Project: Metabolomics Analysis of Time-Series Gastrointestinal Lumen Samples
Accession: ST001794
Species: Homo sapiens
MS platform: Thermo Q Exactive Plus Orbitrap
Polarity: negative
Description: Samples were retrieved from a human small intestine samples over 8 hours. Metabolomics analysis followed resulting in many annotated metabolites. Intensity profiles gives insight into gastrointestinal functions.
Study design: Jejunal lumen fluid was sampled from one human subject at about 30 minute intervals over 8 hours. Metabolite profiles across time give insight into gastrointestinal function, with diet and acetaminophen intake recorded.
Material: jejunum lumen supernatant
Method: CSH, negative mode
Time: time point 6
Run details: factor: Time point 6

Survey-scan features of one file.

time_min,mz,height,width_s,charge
1.57,469.264,1.6e5,5,-
1.57,200.948,1.6e5,8,-
1.57,417.240,1.5e5,4,-
1.57,556.315,1.2e5,2,-
1.57,194.904,1.1e5,2,-
1.57,505.373,1.0e5,6,-
1.57,297.152,9.7e4,3,-
1.57,159.974,9.6e4,4,-
1.58,304.208,8.2e4,3,-
1.59,212.099,1.7e5,4,-
1.59,238.869,1.0e5,3,-
1.59,136.935,9.9e4,2,-
1.59,501.196,2.7e5,3,1
1.59,363.208,2.6e5,3,-
1.59,423.219,1.9e5,3,-
1.59,283.242,1.5e5,2,-
1.59,281.247,1.2e5,2,-
1.60,425.215,1.4e5,3,-
1.60,385.190,1.2e5,3,-
1.61,409.234,4.4e5,3,1
1.61,213.019,1.4e5,3,-
1.62,568.360,3.9e5,7,1
1.62,218.005,1.3e5,3,-
1.62,265.147,1.1e5,2,-
1.62,434.859,1.1e5,9,-
1.62,479.277,9.2e4,2,-
1.62,211.226,2.0e5,3,-
1.62,212.096,2.0e5,25,-
1.62,204.940,1.1e5,6,-
1.63,121.028,1.0e5,1,-
1.64,116.971,1.8e5,8,-
1.64,246.980,1.4e5,8,-
1.66,137.026,3.5e5,4,-
1.66,436.281,1.6e5,3,-
1.66,483.297,1.0e5,4,-
1.66,353.087,8.4e4,11,-
1.67,409.204,3.7e5,3,1
1.67,358.944,1.2e5,4,-
1.67,487.180,8.2e4,2,-
1.67,395.218,1.8e5,3,-
1.67,144.973,1.6e5,11,-
1.67,336.963,1.1e5,4,-
1.68,238.869,1.0e5,3,-
1.68,434.930,9.4e4,3,-
1.68,215.081,6.3e4,9,-
1.69,336.908,1.2e5,5,-
1.69,201.024,1.1e5,11,-
1.69,393.294,9.6e4,3,-
1.70,489.275,2.6e5,4,1
1.70,310.901,2.5e5,18,-
1.70,341.268,2.2e5,4,-
1.70,174.960,8.9e4,5,-
1.70,209.933,1.5e5,5,-
1.71,137.026,3.6e5,5,-
1.71,212.048,1.6e5,7,-
1.72,396.929,1.6e5,10,-
1.72,412.895,9.2e4,8,-
1.73,286.911,5.6e5,26,-
1.73,288.908,2.9e5,12,-
1.73,418.911,9.2e4,5,-
1.73,352.928,1.1e5,6,-
1.73,336.897,8.6e4,2,-
1.74,287.910,1.0e5,8,-
1.74,215.081,1.0e5,2,-
1.74,364.888,9.6e4,2,-
1.74,226.089,9.4e4,13,-
1.75,213.018,1.3e5,4,-
1.75,142.039,1.0e5,6,-
1.75,116.024,9.6e4,4,-
1.76,139.005,3.1e5,4,-
1.76,262.020,1.6e5,5,-
1.76,405.240,1.5e5,3,-
1.76,220.019,1.5e5,5,-
1.76,445.220,1.5e5,6,-
1.76,332.269,1.3e5,4,-
1.76,213.135,1.3e5,2,-
1.76,136.935,9.0e4,9,-
1.76,141.018,7.7e4,5,-
1.76,554.344,6.4e5,3,1
1.76,202.944,4.6e5,24,-
1.76,155.945,2.9e5,29,-
1.76,212.926,2.6e5,9,-
1.76,650.363,1.7e5,3,-
1.76,181.070,1.3e5,7,-
1.76,175.952,1.0e5,3,-
1.76,217.047,9.6e4,13,-
1.76,143.976,9.5e4,5,-
1.76,397.204,9.1e4,2,-
1.78,494.323,1.5e5,3,-
1.78,544.315,1.5e5,3,-
1.78,370.242,1.3e5,4,-
1.78,304.213,1.1e5,4,-
1.78,636.348,1.1e5,3,-
1.78,234.870,8.3e4,6,-
1.78,292.945,1.9e5,18,-
1.79,466.292,2.5e5,3,-
1.79,213.134,1.3e5,8,-
1.80,339.208,2.7e5,3,-
1.80,241.216,2.3e5,5,-
1.80,488.282,1.6e5,3,-
1.80,387.214,1.5e5,2,-
1.80,403.211,1.5e5,3,-
1.80,635.505,1.5e5,4,-
1.80,467.237,1.4e5,3,-
1.80,325.213,1.3e5,3,-
1.80,341.205,1.1e5,2,-
1.80,172.952,6.3e4,13,-
1.81,399.219,5.6e5,4,1
1.81,361.190,4.0e5,4,1
1.81,137.026,3.2e5,7,-
1.81,313.216,2.7e5,3,-
1.81,116.927,2.2e5,6,-
1.81,447.217,1.9e5,3,-
1.81,212.099,1.7e5,5,-
1.81,629.452,1.5e5,2,-
1.81,116.933,1.3e5,5,-
1.81,371.219,3.0e5,3,-
1.83,211.066,1.1e5,3,-
1.83,215.081,7.6e4,5,-
1.84,215.067,7.3e4,3,-
1.84,392.305,9.6e4,3,-
1.84,297.996,9.2e4,5,-
1.84,358.945,9.0e4,6,-
1.84,237.870,8.5e4,9,-
1.85,393.283,1.2e5,8,-
1.85,370.867,9.5e4,2,-
1.86,146.023,9.4e4,4,-
1.86,135.034,2.6e5,20,-
1.87,414.886,1.3e5,4,-
1.87,577.357,2.0e5,3,-
1.87,418.912,9.2e4,8,-
1.87,286.973,8.5e4,4,-
1.87,412.894,8.3e4,2,-
1.87,268.900,8.1e4,4,-
1.87,364.888,7.8e4,3,-
1.88,553.313,1.5e5,4,-
1.88,299.005,1.1e5,8,-
1.88,393.294,9.2e4,4,-
1.88,316.922,8.9e4,4,-
1.89,116.971,2.4e5,7,-
1.89,434.859,9.3e4,3,-
1.89,287.910,8.3e4,5,-
1.90,197.047,1.1e5,5,-
1.91,211.226,2.3e5,4,-
1.91,215.081,1.1e5,5,-
1.92,348.222,1.1e5,2,-
1.93,581.453,5.7e5,2,1
1.93,337.190,5.3e5,4,1
1.93,325.237,2.3e5,2,-
1.93,464.281,2.0e5,3,-
1.93,437.220,2.0e5,3,-
1.93,423.218,1.8e5,3,-
1.93,378.274,9.2e4,8,-
1.94,559.471,6.3e5,2,-
1.94,347.219,5.3e5,4,-
1.94,443.237,4.5e5,3,1
1.94,611.505,3.7e5,3,1
1.94,212.099,2.0e5,3,-
1.94,363.214,1.6e5,3,-
1.94,429.222,9.7e4,4,-
1.94,343.244,7.1e4,2,-
1.95,315.208,2.3e5,2,-
1.95,215.008,1.5e5,10,-
1.95,304.213,6.9e4,4,-
1.95,137.026,4.8e5,8,-
1.95,339.187,1.8e5,4,-
1.95,265.147,6.5e4,6,-
1.96,141.018,9.1e4,4,-
1.97,155.945,2.9e5,23,-
1.97,156.996,1.6e5,6,-
1.97,172.961,7.2e4,4,-
1.98,135.034,1.9e5,2,-
1.98,148.111,1.3e5,5,-
1.99,194.904,1.1e5,3,-
2.00,358.945,1.2e5,3,-
2.00,382.914,9.5e4,2,-
2.01,214.065,1.1e5,4,-
2.01,212.043,8.7e4,2,-
2.02,212.021,5.2e5,4,-
2.02,116.971,2.6e5,10,-
2.02,393.294,1.1e5,8,-
2.02,434.859,9.7e4,5,-
2.02,127.000,3.5e5,49,-
2.02,336.963,1.2e5,7,-
2.02,212.102,1.0e5,2,-
2.02,123.900,1.0e5,6,-
2.02,236.970,9.5e4,6,-
2.03,246.980,1.5e5,6,-
2.03,412.894,9.0e4,2,-
2.04,213.134,1.3e5,12,-
2.04,204.969,9.8e4,5,-
2.04,276.942,9.2e4,6,-
2.04,256.956,7.4e4,14,-
2.04,172.952,6.3e4,4,-
2.05,213.018,1.1e5,3,-
2.06,364.888,9.1e4,3,-
2.07,137.026,3.3e5,5,-
2.07,135.034,1.9e5,7,-
2.07,227.201,9.9e4,2,-
2.07,201.948,9.8e4,8,-
